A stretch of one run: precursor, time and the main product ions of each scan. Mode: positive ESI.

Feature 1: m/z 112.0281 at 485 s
M/Z, INTENSITY
75.0097, 5
78.9968, 4
84.0147, 13
88.0031, 8
88.0225, 4
93.0200, 88
94.0231, 4
97.0093, 4
97.0279, 4
98.0076, 12
98.9645, 2
99.0189, 30
102.0364, 5
106.0134, 13
107.0135, 5
108.0296, 3
109.0151, 2
109.1300, 3
112.0287, 100

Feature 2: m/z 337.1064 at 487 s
M/Z, INTENSITY
81.0697, 5
123.1132, 6
135.0764, 8
157.0067, 8
163.1441, 6
164.9578, 7
169.1158, 4
178.9960, 7
180.9346, 6
195.1237, 5
210.0713, 6
212.0399, 8
219.0562, 6
244.0273, 4
265.1849, 4
277.0497, 5
278.9944, 5
284.9559, 5
292.8987, 5
295.0084, 8
296.3642, 9
298.8957, 6
301.2203, 5
315.2257, 7
318.6850, 8
327.0314, 10
329.1677, 5
337.1075, 100

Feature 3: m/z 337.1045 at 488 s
M/Z, INTENSITY
83.0843, 6
100.0719, 6
140.0792, 6
149.0101, 5
156.9712, 5
170.0154, 5
171.0183, 6
190.9732, 4
195.0774, 6
199.0150, 5
200.1879, 4
201.9867, 9
223.0385, 4
224.9953, 4
229.1187, 7
239.0212, 6
240.1047, 5
246.9173, 5
247.9704, 5
263.0019, 11
276.8597, 8
282.0371, 4
289.1347, 8
293.1609, 7
317.1606, 4
318.6829, 5
335.2180, 8
337.1017, 100

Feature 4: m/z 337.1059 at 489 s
M/Z, INTENSITY
89.0600, 6
123.8947, 5
154.9408, 4
158.9644, 5
163.1297, 5
173.0102, 6
184.9988, 5
231.9890, 6
232.9786, 5
244.0527, 8
246.1481, 6
246.8664, 8
249.0992, 6
260.9930, 4
263.0072, 16
265.9823, 6
273.0519, 7
293.1636, 9
294.1128, 9
295.2342, 7
307.1460, 11
312.9965, 6
313.1678, 5
314.0226, 5
319.2832, 5
335.1406, 7
335.2242, 7
337.1041, 100

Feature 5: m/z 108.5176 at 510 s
M/Z, INTENSITY
87.0049, 100
88.0090, 37
93.0681, 29
96.0095, 85
105.0301, 28

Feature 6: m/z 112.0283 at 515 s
M/Z, INTENSITY
75.0091, 6
82.0191, 8
82.9763, 9
84.0152, 23
88.0026, 14
89.0023, 14
90.0141, 10
90.9667, 4
93.0193, 36
97.0091, 29
98.0089, 23
99.0070, 12
99.9752, 7
100.0162, 5
106.0159, 50
106.0536, 6
106.0915, 3
106.1024, 6
107.0138, 9
108.0263, 7
109.0154, 5
110.0164, 14
112.0271, 100

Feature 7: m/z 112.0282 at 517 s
M/Z, INTENSITY
75.0123, 6
84.0154, 29
88.0050, 21
89.0003, 5
90.0122, 9
92.0073, 4
93.0207, 38
95.0467, 6
97.0106, 18
98.0079, 22
98.9464, 4
99.0194, 12
106.0146, 18
107.0125, 15
109.0303, 8
109.9062, 2
112.0280, 100

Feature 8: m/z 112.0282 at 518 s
M/Z, INTENSITY
81.0112, 6
83.9967, 5
84.0153, 18
88.0043, 14
88.0219, 10
89.0027, 14
90.0170, 13
90.1142, 5
93.0204, 33
97.0100, 43
98.0063, 5
98.8818, 3
99.0052, 8
99.0199, 15
100.0192, 10
100.9925, 4
101.0113, 10
102.0278, 5
103.0229, 4
106.0162, 35
107.0122, 34
109.0177, 18
112.0286, 100

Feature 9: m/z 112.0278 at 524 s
M/Z, INTENSITY
84.0147, 12
88.0046, 22
89.0002, 10
89.9504, 6
93.0209, 51
96.9810, 6
97.0117, 25
97.9853, 5
98.0077, 24
99.0060, 10
99.0222, 12
99.0647, 5
99.9911, 7
100.0105, 13
106.0160, 32
107.0132, 11
109.0180, 10
112.0282, 100

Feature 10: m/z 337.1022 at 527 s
M/Z, INTENSITY
93.0381, 47
165.0460, 53
167.0234, 57
167.9673, 47
179.0389, 45
182.9066, 43
194.9080, 53
205.0340, 55
212.8894, 61
222.8607, 61
225.0115, 49
228.0443, 53
232.0098, 47
233.0326, 47
239.0486, 59
240.8293, 47
245.1736, 47
246.1301, 65
256.9433, 47
266.1741, 45
268.9565, 100
270.0562, 47
275.1492, 61
280.8745, 53
282.9775, 80
293.1542, 82
303.6673, 61
335.2224, 49

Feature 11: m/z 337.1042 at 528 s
M/Z, INTENSITY
115.0371, 6
131.0004, 8
137.0591, 9
149.0095, 9
150.8659, 6
169.1073, 7
179.0319, 6
189.1282, 6
203.1852, 7
215.0583, 12
217.7991, 6
225.0064, 10
249.9623, 7
260.9977, 8
261.9701, 15
264.9520, 6
276.9946, 8
277.9440, 6
281.0162, 6
291.0913, 7
295.3249, 6
316.9226, 7
319.8891, 7
320.9492, 11
322.9698, 8
334.1652, 7
335.1272, 8
337.1042, 100

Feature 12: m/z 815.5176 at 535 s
M/Z, INTENSITY
133.0919, 3
135.0050, 2
139.9903, 2
170.0933, 2
230.1125, 2
419.2242, 3
437.0081, 3
462.2808, 2
475.0144, 2
569.9498, 3
570.8362, 2
632.1345, 2
654.0620, 2
660.6811, 3
660.9313, 3
667.9594, 2
672.5905, 4
698.4675, 2
698.8818, 2
729.4244, 6
751.2579, 3
752.5817, 2
790.0060, 3
795.3677, 2
811.5582, 8
812.5706, 4
813.4344, 4
815.5156, 100

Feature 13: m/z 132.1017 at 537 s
M/Z, INTENSITY
74.9356, 12
86.0976, 61
88.0030, 10
90.0173, 15
90.9450, 10
97.0109, 11
111.0209, 5
112.0284, 12
113.0305, 13
115.9558, 17
119.0012, 10
132.1040, 100

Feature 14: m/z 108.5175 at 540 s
M/Z, INTENSITY
87.0053, 100
96.0096, 31

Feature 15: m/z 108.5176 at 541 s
M/Z, INTENSITY
87.0034, 100
96.0117, 10
98.0139, 16

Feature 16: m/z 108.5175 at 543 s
M/Z, INTENSITY
74.9365, 9
78.0007, 17
86.0047, 13
87.0046, 100
88.0049, 27
90.9527, 11
93.0204, 22
96.0095, 37
97.0060, 14
98.0148, 16
101.0079, 12
102.9424, 7
105.0134, 13

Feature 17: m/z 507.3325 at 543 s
M/Z, INTENSITY
97.1007, 5
109.0980, 6
167.0228, 7
219.1244, 5
223.0489, 6
252.1299, 5
279.1511, 6
288.8394, 5
294.9513, 13
307.1576, 5
311.2116, 7
326.9790, 5
328.9203, 6
345.8121, 5
357.1066, 6
368.8802, 6
397.9491, 6
401.1730, 5
408.4290, 6
431.2663, 6
431.8917, 5
449.2155, 5
471.3728, 5
473.2987, 6
488.8600, 5
499.8779, 7
500.8763, 5
507.3305, 100

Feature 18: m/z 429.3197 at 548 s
M/Z, INTENSITY
85.0293, 8
129.0436, 6
135.0073, 12
149.0169, 6
151.0109, 9
158.9982, 6
167.0235, 8
172.9914, 6
217.0919, 6
222.9359, 7
243.0386, 7
247.0213, 8
250.1931, 8
271.8944, 9
274.8034, 7
282.2752, 8
298.0833, 6
318.1778, 6
330.8683, 7
337.8968, 8
349.8862, 9
355.2179, 7
357.2333, 9
375.9872, 8
398.8720, 6
404.0367, 9
427.3933, 10
429.3228, 100

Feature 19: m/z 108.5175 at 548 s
M/Z, INTENSITY
87.0028, 100
88.0036, 37
90.9028, 33
96.0104, 100
98.0127, 41

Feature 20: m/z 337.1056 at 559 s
M/Z, INTENSITY
137.0834, 10
151.0082, 18
153.0049, 10
182.9085, 8
200.9203, 10
216.8917, 9
221.1033, 12
227.0350, 9
231.9907, 14
236.9379, 11
240.2692, 9
257.2596, 13
261.8741, 10
266.0386, 11
266.9431, 9
267.1404, 9
267.8864, 9
282.9573, 9
284.9521, 10
294.1708, 9
294.8981, 9
295.2608, 9
296.9030, 9
321.2925, 8
333.1583, 9
335.1827, 14
335.2211, 11
337.1098, 100

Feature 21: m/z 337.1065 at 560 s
M/Z, INTENSITY
103.0752, 11
149.1320, 11
150.8956, 9
177.8608, 8
218.9294, 11
228.8997, 10
230.9287, 8
236.9351, 17
242.9017, 9
244.9906, 8
249.9223, 9
252.8700, 12
257.2002, 10
272.9137, 8
276.9360, 14
277.2146, 9
285.1418, 11
292.9810, 8
293.8671, 9
294.9052, 11
296.9008, 16
308.9816, 9
314.9477, 9
315.0193, 11
318.2491, 9
335.1725, 9
335.2198, 13
337.1047, 100

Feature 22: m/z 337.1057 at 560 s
M/Z, INTENSITY
125.0194, 8
130.0491, 6
139.0723, 10
162.9054, 10
174.1422, 7
175.1536, 6
200.9052, 7
202.9563, 15
207.0291, 9
209.8741, 9
218.9245, 22
219.9041, 6
220.8993, 9
224.7419, 6
236.9378, 7
242.9123, 13
250.8968, 11
257.2333, 8
265.0283, 9
272.9565, 12
276.8700, 6
280.9016, 6
308.9485, 10
312.9144, 6
316.8438, 8
335.1277, 7
335.2599, 6
337.1044, 100

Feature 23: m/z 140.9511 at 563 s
M/Z, INTENSITY
80.9466, 5
84.0425, 5
103.9584, 7
112.0278, 39
113.9645, 7
114.9729, 6
115.9633, 15
116.9705, 4
116.9924, 7
118.9693, 8
120.9654, 7
121.0342, 6
122.0183, 4
126.0185, 7
126.9584, 11
126.9735, 14
129.0358, 7
129.8638, 10
130.0190, 11
131.9766, 6
133.9749, 14
140.9513, 100

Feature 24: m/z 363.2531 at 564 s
M/Z, INTENSITY
112.9894, 4
116.9710, 5
118.9604, 9
140.8963, 3
197.0276, 7
197.0901, 5
219.1335, 7
221.0850, 7
232.9386, 5
235.9448, 5
239.0929, 17
246.0721, 6
254.9434, 5
256.2433, 6
265.0943, 3
272.1575, 7
288.8599, 5
293.2726, 9
294.1405, 8
295.1562, 4
297.2276, 5
299.9244, 6
303.8893, 9
313.8826, 6
330.8841, 6
342.3430, 10
363.2538, 100

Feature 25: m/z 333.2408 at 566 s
M/Z, INTENSITY
93.9444, 8
109.0965, 6
115.0318, 8
148.0946, 10
150.0603, 6
151.0009, 6
165.0582, 7
168.0620, 9
220.2082, 6
225.8824, 7
227.9338, 8
229.9855, 7
241.9878, 8
248.9391, 6
249.9132, 8
266.9417, 6
272.0723, 6
280.8516, 7
281.1584, 11
283.9055, 7
288.1642, 9
294.8540, 6
298.9213, 6
302.8621, 8
309.1776, 6
309.2083, 6
331.2002, 9
333.2425, 100

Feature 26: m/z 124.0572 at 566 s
M/Z, INTENSITY
80.0463, 47
81.0679, 19
102.9704, 26
108.9588, 21
115.0173, 27
115.9635, 54
120.9822, 25
124.0594, 100

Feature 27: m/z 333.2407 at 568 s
M/Z, INTENSITY
97.0999, 17
99.0598, 13
114.9804, 12
117.0757, 12
149.0153, 16
149.0645, 17
151.0947, 24
169.8849, 14
173.0829, 15
200.9145, 8
201.0406, 8
204.8884, 9
236.8821, 10
239.0442, 9
239.9543, 10
240.9674, 16
246.9564, 8
279.9196, 12
279.9710, 12
283.9788, 9
291.9850, 16
293.8288, 12
294.8928, 12
305.8683, 10
308.9168, 18
310.9681, 14
331.2082, 15
333.2442, 100

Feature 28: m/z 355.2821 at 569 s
M/Z, INTENSITY
77.0062, 6
83.0876, 4
95.0166, 4
95.0738, 4
99.0621, 3
117.0448, 6
117.0735, 5
121.0593, 3
131.0883, 8
133.0825, 3
139.1422, 6
149.0963, 4
163.0806, 4
164.9873, 5
186.9512, 3
202.9102, 5
243.9454, 4
296.2915, 3
299.2040, 4
313.2950, 8
314.1036, 5
330.9851, 3
331.2608, 5
331.3040, 17
332.3144, 13
353.0974, 4
353.2604, 8
355.2816, 100

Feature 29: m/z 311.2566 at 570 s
M/Z, INTENSITY
92.9858, 46
95.0888, 58
139.9857, 69
149.0108, 98
169.9855, 79
171.0171, 58
180.9591, 37
181.0818, 44
184.9504, 40
220.1634, 25
220.9936, 27
221.2595, 37
226.0110, 35
230.0320, 60
234.1443, 37
241.1122, 50
244.9854, 44
250.2197, 29
251.2210, 40
255.1274, 44
261.1359, 54
267.1498, 58
270.9066, 37
293.0573, 35
297.0661, 63
309.1323, 100
309.3275, 44

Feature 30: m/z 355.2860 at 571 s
M/Z, INTENSITY
93.0678, 4
117.0732, 4
127.0930, 5
129.0710, 4
131.0900, 6
139.1210, 6
141.1638, 5
147.0107, 6
149.0950, 4
199.0022, 6
218.9283, 6
245.2317, 10
263.2094, 5
263.2409, 4
279.9695, 4
304.9816, 5
307.1065, 5
308.1025, 6
311.9535, 6
315.0945, 6
320.8833, 4
328.9201, 6
331.2407, 4
331.3096, 9
332.3096, 10
337.2708, 5
349.3168, 6
355.2812, 100

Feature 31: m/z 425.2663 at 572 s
M/Z, INTENSITY
102.0589, 55
112.9981, 42
148.9415, 52
168.0931, 93
171.0094, 68
178.9722, 58
186.9412, 45
192.9971, 50
202.9598, 60
205.1264, 68
277.9330, 70
299.8619, 60
300.1017, 68
301.3202, 42
308.9248, 63
309.9354, 63
314.1042, 70
314.9542, 58
323.9582, 100
350.8636, 52
356.9278, 45
367.3772, 60
370.2179, 75
379.1788, 83
379.3129, 50
388.0942, 65
414.7302, 55
422.7582, 47

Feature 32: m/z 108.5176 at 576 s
M/Z, INTENSITY
87.0039, 55
96.0095, 100
98.0138, 26
99.9454, 15
106.0145, 28

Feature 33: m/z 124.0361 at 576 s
M/Z, INTENSITY
96.0455, 100
102.9445, 34
112.0399, 38
114.0212, 79
116.9714, 43

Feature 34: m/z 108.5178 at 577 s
M/Z, INTENSITY
87.0034, 28
96.0111, 16
98.0164, 6
98.5122, 100
98.6914, 5
99.5122, 7
108.5182, 17

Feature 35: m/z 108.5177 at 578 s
M/Z, INTENSITY
79.9296, 12
86.0063, 23
87.0067, 100
87.0653, 12
96.0115, 24
106.9936, 21

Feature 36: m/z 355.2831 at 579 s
M/Z, INTENSITY
76.0252, 6
85.1013, 5
117.9958, 5
131.0869, 7
140.9042, 7
140.9887, 8
149.0085, 5
149.1294, 5
151.1547, 6
155.1470, 7
161.1311, 6
164.1488, 6
168.9931, 5
210.2468, 8
228.1558, 5
237.0295, 5
245.2272, 12
263.2422, 14
277.7972, 7
297.1337, 8
306.9662, 6
308.8560, 5
327.0686, 5
331.2900, 8
332.3094, 10
336.2512, 8
353.2695, 5
355.2793, 100

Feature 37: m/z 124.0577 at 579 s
M/Z, INTENSITY
80.0488, 32
81.0681, 23
84.9595, 24
106.0278, 21
112.0289, 20
113.9668, 26
115.9642, 45
124.0582, 100

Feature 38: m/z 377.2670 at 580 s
M/Z, INTENSITY
89.0582, 8
109.0920, 10
113.0964, 7
128.9504, 9
151.0963, 6
177.1012, 10
179.0190, 7
195.1221, 11
209.0013, 8
227.1232, 7
267.9558, 5
281.7097, 11
282.9685, 6
313.1769, 9
319.9181, 9
334.1799, 9
341.1828, 9
346.7896, 5
363.1223, 6
377.2645, 100

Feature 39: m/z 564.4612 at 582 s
M/Z, INTENSITY
82.0267, 2
133.0986, 2
157.0174, 2
193.1223, 3
215.0382, 2
222.8539, 2
241.8980, 2
265.1430, 4
270.2269, 2
270.2781, 20
271.2841, 8
272.2935, 3
273.1316, 2
282.2768, 2
321.2071, 7
322.2149, 3
345.6575, 2
366.8258, 2
381.4430, 2
490.3369, 2
506.8752, 2
508.7154, 2
531.1283, 2
545.0031, 2
546.4450, 3
547.4669, 2
561.3250, 2
564.4620, 100

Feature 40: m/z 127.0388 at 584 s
M/Z, INTENSITY
84.9599, 12
103.9530, 13
103.9749, 15
108.0423, 14
116.9708, 5
118.9669, 16
127.0390, 100

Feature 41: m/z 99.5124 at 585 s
M/Z, INTENSITY
84.9445, 25
87.0042, 41
88.0018, 20
92.9490, 30
97.0083, 100
98.0102, 36

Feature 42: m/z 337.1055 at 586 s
M/Z, INTENSITY
81.0666, 13
130.9978, 14
140.8991, 10
140.9841, 25
155.0047, 11
157.0511, 11
164.9047, 10
165.0244, 10
171.0091, 11
174.9914, 21
176.9725, 10
183.0307, 10
189.0036, 27
195.0345, 13
199.0195, 14
202.9996, 19
204.0258, 10
239.0569, 12
252.8676, 12
264.8960, 10
279.3081, 10
295.0010, 14
314.8658, 18
320.9711, 16
335.1494, 54
335.1890, 22
335.2233, 20
337.1047, 100

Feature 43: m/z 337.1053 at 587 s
M/Z, INTENSITY
133.9509, 10
142.9804, 8
144.9954, 13
154.9945, 15
156.0041, 9
161.0379, 12
165.0035, 12
167.0100, 9
174.9703, 9
175.9873, 9
177.9879, 9
185.0051, 8
189.0127, 12
196.9070, 10
222.9386, 8
226.9693, 8
239.0586, 11
251.9402, 10
258.2797, 9
285.9875, 11
288.9067, 8
290.9263, 8
294.9048, 12
296.9059, 9
308.8661, 9
335.1471, 12
335.2927, 9
337.1090, 100

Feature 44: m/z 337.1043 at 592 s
M/Z, INTENSITY
95.0094, 7
116.9858, 5
130.9963, 5
149.0109, 14
158.0161, 4
163.0500, 6
181.0082, 6
217.0707, 4
218.9541, 7
221.0135, 5
224.8971, 5
239.0682, 9
239.8884, 5
240.8862, 4
254.9483, 5
264.9028, 4
269.2508, 6
270.8799, 6
272.9560, 6
278.8869, 5
294.8978, 5
294.9449, 4
295.1941, 7
309.9038, 6
334.8696, 5
335.1608, 5
335.2496, 7
337.1070, 100

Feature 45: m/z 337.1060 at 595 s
M/Z, INTENSITY
130.9985, 7
142.1218, 9
149.0158, 7
168.9234, 5
173.1353, 4
176.9176, 4
179.0942, 5
192.9114, 4
200.9197, 5
208.9963, 5
214.9430, 5
223.0461, 5
224.9026, 6
236.9300, 4
252.9426, 7
263.0140, 5
276.9340, 5
279.9732, 6
292.7048, 6
294.9040, 5
296.9005, 5
302.2383, 6
302.9216, 6
304.2453, 9
315.0996, 5
321.0864, 7
335.1599, 6
337.1060, 100

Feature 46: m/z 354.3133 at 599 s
M/Z, INTENSITY
81.0675, 12
114.1348, 15
138.9627, 10
185.0172, 19
186.9529, 13
190.9986, 12
193.8889, 12
194.0453, 11
205.1263, 13
209.2483, 14
217.0400, 10
230.1419, 10
269.1007, 10
278.9744, 10
311.1549, 10
313.1425, 13
313.2903, 17
329.1577, 28
330.9499, 19
331.1591, 14
331.3055, 88
331.6850, 10
332.3029, 17
333.9261, 12
338.3449, 36
339.3398, 13
340.3733, 14
354.3171, 100

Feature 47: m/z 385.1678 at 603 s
M/Z, INTENSITY
115.0562, 12
140.9840, 31
152.9809, 26
152.9984, 17
170.9958, 27
174.9899, 20
189.0053, 48
190.9920, 15
193.0063, 18
195.0327, 13
203.0156, 15
211.0209, 25
215.0227, 18
217.0291, 14
218.0237, 15
225.0333, 17
229.0464, 14
231.0381, 18
237.0426, 22
247.0608, 16
249.0411, 22
251.0564, 14
265.0486, 14
279.0526, 13
285.0770, 19
383.1711, 70
383.3277, 19
385.1678, 100

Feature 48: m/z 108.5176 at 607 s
M/Z, INTENSITY
87.0029, 94
92.9481, 30
96.0110, 66
97.0094, 42
98.0153, 100
99.0135, 22

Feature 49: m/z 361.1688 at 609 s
M/Z, INTENSITY
125.9137, 12
140.9851, 20
153.0221, 13
157.0155, 22
164.9942, 11
167.0024, 13
167.0145, 13
169.0158, 17
176.9855, 16
181.0139, 30
189.0063, 18
191.0616, 11
199.0041, 12
201.0108, 23
211.0270, 32
215.0146, 25
217.0346, 16
223.0224, 21
225.0442, 26
229.0390, 37
231.0519, 18
241.0378, 20
249.0400, 12
253.0719, 14
265.0772, 17
305.1064, 13
359.1666, 33
361.1678, 100

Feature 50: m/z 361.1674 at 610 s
M/Z, INTENSITY
140.9824, 29
153.0222, 21
154.9982, 31
169.0009, 25
171.0337, 12
183.0305, 13
185.0134, 22
189.0118, 14
193.0644, 19
195.0358, 15
198.9926, 14
203.0224, 20
211.0256, 14
213.0232, 21
223.0237, 19
225.0043, 13
225.0430, 26
229.0432, 21
231.0395, 17
241.0359, 16
243.0355, 14
263.0599, 13
265.0757, 14
281.0494, 14
323.8843, 13
332.0126, 12
359.1630, 30
361.1689, 100

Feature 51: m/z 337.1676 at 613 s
M/Z, INTENSITY
147.0038, 10
155.0145, 7
156.9912, 7
161.0099, 11
166.9999, 7
169.0233, 9
170.9975, 6
171.0340, 14
174.9903, 22
179.0108, 9
181.0147, 7
183.0303, 9
185.0310, 7
186.9956, 6
189.0063, 27
198.0220, 8
199.0059, 11
201.0041, 11
203.0178, 17
211.0138, 8
211.0705, 6
217.0387, 7
235.0829, 7
241.0533, 15
241.0785, 7
319.2090, 7
335.1645, 19
337.1680, 100

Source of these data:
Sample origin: Mus musculus
Instrument: maXis
Material: liver
Treatment: saline, Streptococcus
Title: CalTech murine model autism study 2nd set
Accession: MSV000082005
